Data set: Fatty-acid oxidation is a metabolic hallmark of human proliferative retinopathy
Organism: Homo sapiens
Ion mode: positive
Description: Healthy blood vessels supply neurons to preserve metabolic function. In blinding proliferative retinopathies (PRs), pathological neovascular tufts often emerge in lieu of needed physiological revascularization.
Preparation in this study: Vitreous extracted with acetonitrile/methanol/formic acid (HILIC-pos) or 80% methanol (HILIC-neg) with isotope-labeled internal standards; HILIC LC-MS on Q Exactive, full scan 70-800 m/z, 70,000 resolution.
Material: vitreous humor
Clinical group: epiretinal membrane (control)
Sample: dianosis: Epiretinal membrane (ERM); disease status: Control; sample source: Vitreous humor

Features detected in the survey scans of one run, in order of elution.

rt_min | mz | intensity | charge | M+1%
5.47 | 145.954 | 1.1e5 | - | -
5.47 | 254.986 | 9.4e4 | - | -
5.48 | 226.082 | 2.2e5 | - | -
5.48 | 248.064 | 2.1e5 | - | -
5.48 | 174.039 | 1.9e5 | - | -
5.48 | 480.335 | 1.2e5 | 2 | 53
5.48 | 267.155 | 1.1e5 | - | -
5.48 | 152.057 | 1.6e5 | - | -
5.49 | 260.053 | 1.2e5 | - | -
5.49 | 189.094 | 7.5e4 | - | -
5.50 | 214.084 | 1.6e5 | - | -
5.51 | 98.512 | 1.1e6 | - | -
5.51 | 184.986 | 3.2e5 | - | -
5.51 | 183.113 | 2.7e5 | - | -
5.51 | 89.507 | 1.7e5 | - | -
5.51 | 224.012 | 1.5e5 | - | -
5.51 | 110.522 | 9.9e4 | - | -
5.51 | 434.322 | 9.2e4 | - | -
5.52 | 130.050 | 1.1e6 | - | -
5.52 | 172.956 | 8.1e5 | - | -
5.52 | 186.076 | 8.1e5 | 1 | 8
5.52 | 85.028 | 7.6e5 | - | -
5.52 | 222.097 | 7.1e5 | - | -
5.52 | 328.103 | 6.9e5 | - | -
5.52 | 138.995 | 6.6e5 | - | -
5.52 | 113.964 | 6.3e5 | - | -
5.52 | 127.039 | 5.7e5 | - | -
5.52 | 138.055 | 4.5e5 | - | -
5.52 | 114.066 | 3.8e5 | - | -
5.52 | 154.990 | 3.8e5 | - | -
5.52 | 97.028 | 3.5e5 | - | -
5.52 | 131.930 | 3.1e5 | - | -
5.52 | 126.055 | 3.0e5 | - | -
5.52 | 153.066 | 2.9e5 | - | -
5.52 | 72.081 | 2.4e5 | - | -
5.52 | 174.953 | 2.3e5 | - | -
5.52 | 129.055 | 2.3e5 | - | -
5.52 | 139.988 | 2.2e5 | - | -
5.52 | 115.075 | 2.0e5 | - | -
5.52 | 118.086 | 2.0e5 | - | -
5.52 | 168.066 | 2.0e5 | - | -
5.52 | 116.071 | 1.7e5 | - | -
5.52 | 214.085 | 1.6e5 | - | -
5.52 | 148.060 | 1.6e5 | - | -
5.52 | 84.044 | 1.6e5 | - | -
5.52 | 115.039 | 1.5e5 | - | -
5.52 | 174.957 | 1.4e5 | - | -
5.52 | 129.066 | 1.2e5 | - | -
5.52 | 106.050 | 1.2e5 | - | -
5.52 | 104.107 | 9.3e4 | - | -
5.52 | 295.102 | 9.1e4 | - | -
5.52 | 102.055 | 8.0e4 | - | -
5.52 | 96.044 | 7.4e4 | - | -
5.53 | 330.139 | 1.2e5 | - | -
5.54 | 351.069 | 1.4e5 | - | -
5.54 | 376.267 | 1.1e5 | 1 | 30
5.54 | 192.024 | 8.0e4 | - | -
5.55 | 158.096 | 1.6e5 | - | -
5.55 | 527.403 | 1.3e5 | 2 | 52
5.55 | 477.359 | 8.2e4 | - | -
5.55 | 351.088 | 9.3e4 | - | -
5.57 | 393.240 | 1.6e5 | 1 | 27
5.57 | 427.314 | 9.6e4 | 2 | 48
5.58 | 372.067 | 8.4e4 | - | -
5.58 | 329.106 | 7.8e4 | - | -
5.59 | 345.129 | 3.6e5 | - | -
5.59 | 153.074 | 1.8e5 | - | -
5.61 | 350.085 | 5.7e5 | - | -
5.61 | 136.062 | 1.7e5 | - | -
5.61 | 203.035 | 1.6e5 | - | -
5.61 | 513.387 | 1.0e5 | 2 | 76
5.62 | 326.378 | 1.2e6 | 1 | 19
5.62 | 388.394 | 7.0e5 | 1 | 23
5.62 | 463.343 | 1.1e5 | 2 | 58
5.63 | 98.512 | 1.1e6 | - | -
5.63 | 159.969 | 4.7e5 | - | -
5.63 | 287.889 | 3.0e5 | - | -
5.63 | 183.988 | 2.8e5 | - | -
5.63 | 214.084 | 1.9e5 | - | -
5.63 | 140.962 | 1.2e5 | - | -
5.63 | 183.986 | 1.0e5 | - | -
5.63 | 142.962 | 9.7e4 | - | -
5.66 | 327.201 | 7.9e5 | 1 | 16
5.66 | 367.238 | 5.8e5 | 1 | 24
5.67 | 360.362 | 4.9e5 | 1 | 26
5.67 | 349.111 | 1.1e5 | - | -
5.67 | 236.201 | 1.0e5 | - | -
5.68 | 172.956 | 1.1e6 | 1 | 2
5.68 | 138.995 | 6.7e5 | - | -
5.68 | 113.964 | 5.7e5 | - | -
5.68 | 203.053 | 5.5e5 | - | -
5.68 | 154.990 | 3.7e5 | - | -
5.68 | 131.930 | 3.0e5 | - | -
5.68 | 213.983 | 1.7e5 | - | -
5.68 | 144.066 | 1.6e5 | - | -
5.69 | 162.076 | 5.1e5 | - | -
5.69 | 99.080 | 3.4e5 | 1 | 7
5.69 | 85.028 | 1.3e5 | - | -
5.70 | 277.089 | 4.3e5 | 1 | 8
5.71 | 98.512 | 1.2e6 | - | -
